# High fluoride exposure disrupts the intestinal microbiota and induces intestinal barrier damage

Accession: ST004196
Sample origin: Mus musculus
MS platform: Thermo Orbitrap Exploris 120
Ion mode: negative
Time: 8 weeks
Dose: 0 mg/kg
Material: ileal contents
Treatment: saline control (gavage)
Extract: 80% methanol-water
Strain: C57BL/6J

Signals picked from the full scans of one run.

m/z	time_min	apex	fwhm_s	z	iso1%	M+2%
471.311	5.72	7.2e5	3	1	37	-
523.311	5.73	4.5e5	4	-	-	-
343.227	5.73	2.5e6	12	1	23	-
465.274	5.73	1.1e6	3	1	17	32
575.227	5.74	1.1e6	3	1	38	15
762.572	5.74	9.7e5	18	-	-	-
483.311	5.74	7.2e5	3	-	-	-
455.291	5.75	2.3e6	2	1	32	6
519.310	5.75	6.0e5	2	1	36	-
491.338	5.75	4.8e5	5	1	39	-
475.306	5.76	8.1e5	3	1	35	-
501.321	5.77	1.4e6	3	1	33	-
321.243	5.77	6.1e5	2	1	24	-
478.292	5.77	1.5e6	3	1	28	-
507.217	5.77	1.4e6	2	1	35	-
279.767	5.77	4.7e5	22	-	-	-
373.238	5.78	1.9e6	2	1	27	-
624.351	5.78	1.0e6	3	1	27	-
355.227	5.78	6.5e5	2	-	-	-
199.851	5.78	5.8e5	16	-	-	-
455.316	5.78	2.1e6	5	1	31	-
441.276	5.78	1.3e6	2	1	26	20
531.216	5.78	1.1e6	2	1	30	-
498.354	5.78	6.2e5	2	1	29	-
341.211	5.78	5.0e5	2	1	19	-
418.262	5.79	5.5e5	2	-	-	-
405.264	5.79	1.7e6	3	1	29	-
449.290	5.79	5.2e5	2	1	21	-
277.770	5.79	5.1e5	21	-	-	-
233.154	5.80	2.2e6	3	1	18	-
397.168	5.80	1.3e6	2	1	29	-
243.196	5.80	7.8e5	2	1	18	-
451.305	5.80	6.2e5	3	1	33	-
333.219	5.80	4.5e5	2	-	-	-
566.346	5.80	1.4e6	6	1	35	-
416.142	5.80	5.1e5	3	1	33	39
449.311	5.80	5.1e5	2	-	-	-
436.282	5.81	2.6e6	3	-	-	-
91.004	5.81	2.5e6	7	-	-	-
493.200	5.81	1.0e6	2	1	39	-
711.325	5.81	8.2e5	3	1	50	16
629.366	5.81	7.6e5	3	1	33	27
639.395	5.81	3.5e6	3	1	35	8
117.928	5.81	3.0e6	5	-	-	-
417.275	5.81	3.2e6	2	1	26	4
457.332	5.81	6.1e5	3	1	35	-
402.264	5.82	8.5e5	2	1	25	-
755.315	5.82	8.4e5	2	1	45	15
340.248	5.82	7.3e5	3	1	19	-
517.201	5.82	5.7e5	2	1	34	-
426.267	5.82	6.8e5	3	1	21	-
673.356	5.82	5.1e5	2	1	35	34
317.212	5.82	4.9e5	3	1	30	-
466.293	5.83	3.4e6	3	-	-	-
117.928	5.83	2.8e6	3	-	-	-
524.335	5.83	2.8e6	3	1	27	-
464.279	5.83	1.3e6	2	1	31	-
489.300	5.84	9.3e5	2	1	30	-
440.280	5.84	7.9e5	2	1	31	-
373.044	5.84	5.3e5	2	1	27	-
802.561	5.84	5.0e5	39	1	47	-
493.301	5.84	9.9e5	2	1	26	-
407.279	5.84	9.3e5	16	1	26	-
293.212	5.84	6.3e5	3	1	26	-
526.351	5.85	6.9e5	4	1	36	-
749.579	5.85	6.4e5	40	-	-	-
453.301	5.86	3.6e6	2	1	33	-
499.306	5.86	1.7e6	2	1	36	-
457.211	5.86	8.6e5	2	1	28	-
437.311	5.86	6.9e5	3	1	24	-
321.243	5.87	6.4e5	3	1	19	-
316.778	5.87	5.8e5	25	-	-	-
328.249	5.88	3.1e6	3	1	22	-
98.939	5.88	2.1e6	12	-	-	-
358.238	5.88	1.7e6	2	1	22	-
428.174	5.88	5.3e5	3	1	34	-
334.238	5.88	7.5e5	2	1	26	-
432.275	5.88	7.5e5	2	1	31	-
417.227	5.88	6.3e5	2	1	32	-
337.238	5.88	5.9e5	2	1	18	-
408.274	5.89	4.8e5	2	-	-	-
115.920	5.89	2.4e6	25	-	-	-
367.321	5.89	4.5e5	11	1	28	-
343.227	5.90	8.4e5	2	1	30	-
293.212	5.91	2.9e6	2	1	20	-
566.217	5.91	5.2e5	3	1	44	-
414.264	5.91	3.2e6	2	1	32	4
514.190	5.91	6.5e5	2	1	42	-
290.853	5.91	4.8e5	16	-	-	-
190.928	5.92	1.0e6	33	-	-	-
462.298	5.93	1.1e6	3	1	20	-
314.139	5.93	9.3e5	3	1	17	-
433.306	5.93	9.0e5	2	1	29	-
450.288	5.93	4.5e5	3	1	23	-
592.361	5.93	4.7e5	3	1	41	-
479.337	5.94	6.2e5	2	1	33	-
334.238	5.94	6.2e5	2	1	20	-
577.374	5.94	4.7e5	3	1	36	-
709.401	5.94	1.5e6	3	1	38	12
354.264	5.94	5.7e5	2	1	20	-
